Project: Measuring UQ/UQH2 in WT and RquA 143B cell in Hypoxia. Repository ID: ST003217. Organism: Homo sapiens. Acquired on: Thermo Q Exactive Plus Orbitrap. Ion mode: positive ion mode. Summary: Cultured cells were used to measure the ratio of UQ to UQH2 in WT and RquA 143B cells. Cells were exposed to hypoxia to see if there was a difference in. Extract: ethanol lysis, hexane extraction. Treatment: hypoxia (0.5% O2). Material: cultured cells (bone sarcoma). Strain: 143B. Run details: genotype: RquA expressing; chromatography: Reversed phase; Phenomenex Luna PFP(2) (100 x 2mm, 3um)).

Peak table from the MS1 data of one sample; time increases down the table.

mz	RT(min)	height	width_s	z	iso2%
876.553	3.30	4.9e4	13	-	-
758.349	3.31	7.1e4	12	-	-
840.677	3.31	6.4e4	1	-	-
860.515	3.31	4.7e4	1	-	-
843.736	3.31	5.9e4	1	-	-
802.066	3.31	4.0e4	5	-	-
865.646	3.32	7.0e4	1	-	-
890.666	3.32	3.8e4	2	-	-
655.334	3.32	5.6e4	5	-	-
779.051	3.32	4.8e4	11	-	-
905.596	3.32	3.7e4	4	-	-
733.350	3.33	4.2e4	1	-	-
654.329	3.33	1.4e5	6	-	-
750.639	3.33	1.2e5	3	-	-
804.679	3.33	4.1e4	1	-	-
805.567	3.33	5.5e4	11	-	-
616.635	3.33	7.6e4	2	-	-
902.567	3.33	4.3e4	4	-	-
844.535	3.33	4.2e4	15	-	-
841.700	3.33	4.7e4	2	-	-
751.544	3.33	4.1e4	2	-	-
777.542	3.34	6.6e4	1	-	-
849.656	3.34	5.2e4	28	-	-
761.301	3.34	4.7e4	4	-	-
905.597	3.34	3.8e4	1	-	-
655.566	3.34	4.4e4	8	-	-
852.681	3.34	8.8e4	2	-	-
846.639	3.34	6.4e4	6	-	-
890.668	3.34	4.4e4	2	-	-
860.516	3.34	4.4e4	2	-	-
793.072	3.34	4.3e4	6	-	-
888.540	3.34	3.9e4	2	-	-
637.307	3.34	1.5e5	5	1	-
843.712	3.34	5.8e4	4	-	-
732.774	3.34	5.2e4	1	-	-
886.530	3.34	4.5e4	5	-	-
781.047	3.34	4.3e4	3	-	-
788.051	3.34	3.7e4	7	-	-
839.649	3.35	7.6e4	8	-	-
853.678	3.35	4.3e4	10	-	-
777.649	3.35	4.3e4	2	-	-
738.532	3.35	3.8e4	5	-	-
858.619	3.35	5.7e4	1	-	-
600.607	3.35	4.9e4	3	-	-
758.855	3.35	4.4e4	1	-	-
882.602	3.36	5.1e4	4	-	-
887.563	3.36	7.1e4	22	-	-
777.562	3.36	5.6e4	3	-	-
632.640	3.36	5.6e4	1	-	-
779.052	3.36	4.4e4	4	-	-
777.542	3.37	5.9e4	1	-	-
664.459	3.37	4.5e4	2	-	-
860.518	3.37	4.2e4	1	-	-
831.568	3.37	6.5e4	18	-	-
750.638	3.37	9.8e4	1	-	-
761.301	3.37	4.2e4	1	-	-
786.486	3.38	8.6e4	2	-	-
765.601	3.38	4.5e4	5	-	-
772.071	3.38	4.0e4	3	-	-
865.658	3.38	9.0e4	5	-	-
777.635	3.38	5.5e4	1	-	-
840.655	3.38	4.9e4	1	-	-
882.604	3.38	4.1e4	4	-	-
884.613	3.38	3.9e4	13	-	-
765.048	3.38	3.9e4	3	-	-
852.683	3.38	7.3e4	6	-	-
786.367	3.38	5.6e4	1	-	-
840.676	3.38	5.3e4	1	-	-
840.579	3.38	4.8e4	1	-	-
604.527	3.39	5.3e4	1	-	-
905.594	3.39	4.5e4	5	-	-
737.575	3.39	4.5e4	5	-	-
750.638	3.39	9.1e4	0	-	-
860.506	3.39	4.0e4	1	1	-
647.456	3.40	1.4e5	2	1	-
758.855	3.41	5.0e4	3	-	-
865.642	3.41	4.6e4	1	-	-
613.614	3.41	1.4e5	1	-	-
865.656	3.42	6.8e4	3	-	-
786.485	3.42	7.7e4	1	-	-
840.658	3.42	6.9e4	3	-	-
846.647	3.42	5.9e4	2	-	-
680.481	3.42	5.8e4	2	-	-
786.298	3.42	5.5e4	1	-	-
777.634	3.42	4.3e4	1	-	-
804.560	3.42	5.1e4	1	-	-
604.615	3.42	3.7e4	2	-	-
843.716	3.43	4.6e4	2	-	-
846.633	3.44	4.6e4	3	-	-
732.774	3.44	4.4e4	2	-	-
863.642	3.44	9.5e4	4	-	-
604.521	3.44	6.3e4	2	-	-
703.828	3.44	3.9e4	2	-	-
840.670	3.44	5.8e4	2	-	-
890.665	3.44	3.9e4	10	-	-
804.554	3.45	5.9e4	2	-	-
780.054	3.45	4.7e4	3	-	-
777.567	3.45	5.8e4	1	-	-
786.300	3.45	5.1e4	1	-	-
761.301	3.45	3.7e4	1	-	-
